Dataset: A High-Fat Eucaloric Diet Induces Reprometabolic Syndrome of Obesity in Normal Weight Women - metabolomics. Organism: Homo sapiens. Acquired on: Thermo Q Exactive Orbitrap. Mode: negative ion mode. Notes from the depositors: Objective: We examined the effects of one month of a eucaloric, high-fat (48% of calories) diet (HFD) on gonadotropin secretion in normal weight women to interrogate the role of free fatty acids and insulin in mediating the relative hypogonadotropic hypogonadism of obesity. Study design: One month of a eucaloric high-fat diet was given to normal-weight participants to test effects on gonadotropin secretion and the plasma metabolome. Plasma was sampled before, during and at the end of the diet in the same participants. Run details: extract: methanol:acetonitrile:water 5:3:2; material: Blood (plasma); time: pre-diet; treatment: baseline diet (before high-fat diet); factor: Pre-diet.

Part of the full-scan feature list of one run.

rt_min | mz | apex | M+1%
1.90 | 291.200 | 4.2e5 | 14
1.91 | 143.107 | 1.8e6 | 8
1.91 | 136.890 | 5.2e5 | -
1.91 | 239.068 | 8.9e5 | -
1.92 | 540.331 | 3.8e6 | 29
1.92 | 94.979 | 1.7e6 | -
1.92 | 554.347 | 1.4e6 | 31
1.92 | 608.320 | 5.1e5 | 30
1.93 | 267.124 | 6.7e5 | 15
1.93 | 325.185 | 4.0e6 | 18
1.93 | 293.180 | 7.2e5 | 17
1.93 | 100.932 | 5.3e5 | -
1.95 | 207.105 | 5.9e6 | 8
1.95 | 161.099 | 2.8e6 | -
1.95 | 237.098 | 5.5e5 | -
1.95 | 222.121 | 3.8e5 | -
1.96 | 339.200 | 1.6e6 | 19
1.97 | 106.040 | 3.6e6 | -
1.97 | 158.060 | 2.1e6 | 12
1.97 | 882.530 | 7.2e5 | 54
1.97 | 221.121 | 1.2e7 | 8
1.97 | 564.331 | 2.0e6 | 32
1.97 | 578.347 | 9.5e5 | 29
1.97 | 283.104 | 9.1e5 | 6
1.97 | 333.207 | 5.4e5 | 22
2.00 | 478.294 | 5.0e5 | 28
2.00 | 832.514 | 3.5e5 | -
2.01 | 141.016 | 2.1e6 | 4
2.05 | 143.107 | 2.5e6 | 9
2.06 | 443.142 | 1.3e6 | 29
2.07 | 239.060 | 6.4e6 | 2
2.07 | 223.028 | 1.2e6 | -
2.07 | 240.058 | 8.5e5 | 9
2.07 | 357.123 | 5.1e5 | 21
2.07 | 566.347 | 5.1e5 | 29
2.08 | 465.305 | 4.3e5 | 34
2.09 | 160.956 | 5.0e5 | -
2.10 | 419.284 | 3.7e5 | -
2.11 | 429.180 | 3.1e6 | 25
2.11 | 405.268 | 8.7e5 | 23
2.11 | 443.196 | 6.9e5 | -
2.11 | 403.252 | 4.4e5 | -
2.11 | 446.171 | 7.2e5 | 26
2.12 | 222.077 | 5.7e5 | -
2.13 | 431.185 | 2.4e6 | 22
2.13 | 445.200 | 1.1e6 | 21
2.13 | 227.165 | 9.1e5 | 15
2.15 | 122.035 | 6.8e5 | -
2.15 | 365.164 | 5.3e6 | 19
2.15 | 411.170 | 2.5e6 | 25
2.15 | 169.123 | 2.1e6 | 12
2.15 | 352.206 | 1.6e6 | -
2.15 | 383.175 | 1.3e6 | 23
2.15 | 489.147 | 9.1e5 | 28
2.15 | 194.082 | 6.6e5 | -
2.15 | 503.163 | 4.3e5 | -
2.16 | 157.122 | 8.5e6 | 10
2.17 | 459.203 | 4.2e5 | -
2.19 | 313.079 | 3.0e6 | -
2.19 | 314.078 | 5.5e5 | -
2.20 | 106.040 | 2.6e7 | -
2.21 | 83.024 | 6.9e6 | -
2.21 | 195.138 | 8.6e5 | 14
2.21 | 425.186 | 7.3e5 | -
2.21 | 311.223 | 6.4e5 | 16
2.22 | 183.138 | 1.0e6 | 13
2.22 | 353.199 | 5.4e5 | 18
2.22 | 391.289 | 4.4e5 | -
2.23 | 366.221 | 6.8e5 | -
2.23 | 106.040 | 2.7e7 | -
2.23 | 351.203 | 8.5e6 | -
2.24 | 171.138 | 1.1e7 | 10
2.24 | 305.198 | 2.0e6 | 14
2.26 | 365.219 | 3.4e6 | -
2.27 | 150.066 | 1.7e6 | -
2.27 | 134.071 | 1.3e6 | 7
2.27 | 97.039 | 1.1e6 | -
2.27 | 108.055 | 8.7e5 | -
2.27 | 122.071 | 3.8e5 | -
2.27 | 81.044 | 3.8e5 | -
2.27 | 187.098 | 3.5e5 | -
2.27 | 269.212 | 4.7e5 | -
2.28 | 389.275 | 5.3e5 | -
2.28 | 403.289 | 4.0e5 | 25
2.29 | 233.155 | 3.6e5 | -
2.30 | 165.040 | 2.3e6 | -
2.31 | 197.154 | 9.2e5 | 13
2.32 | 185.154 | 6.9e5 | -
2.32 | 100.998 | 4.5e5 | -
2.32 | 297.244 | 6.1e5 | 20
2.33 | 185.082 | 9.3e5 | -
2.33 | 266.116 | 4.7e5 | -
2.34 | 223.170 | 6.2e5 | -
2.35 | 106.040 | 4.7e7 | -
2.35 | 83.024 | 9.4e6 | -
2.35 | 82.028 | 1.3e6 | -
2.35 | 105.044 | 1.0e6 | -
2.35 | 205.159 | 9.2e5 | -
2.36 | 250.145 | 4.1e5 | -
2.37 | 119.060 | 5.4e5 | -
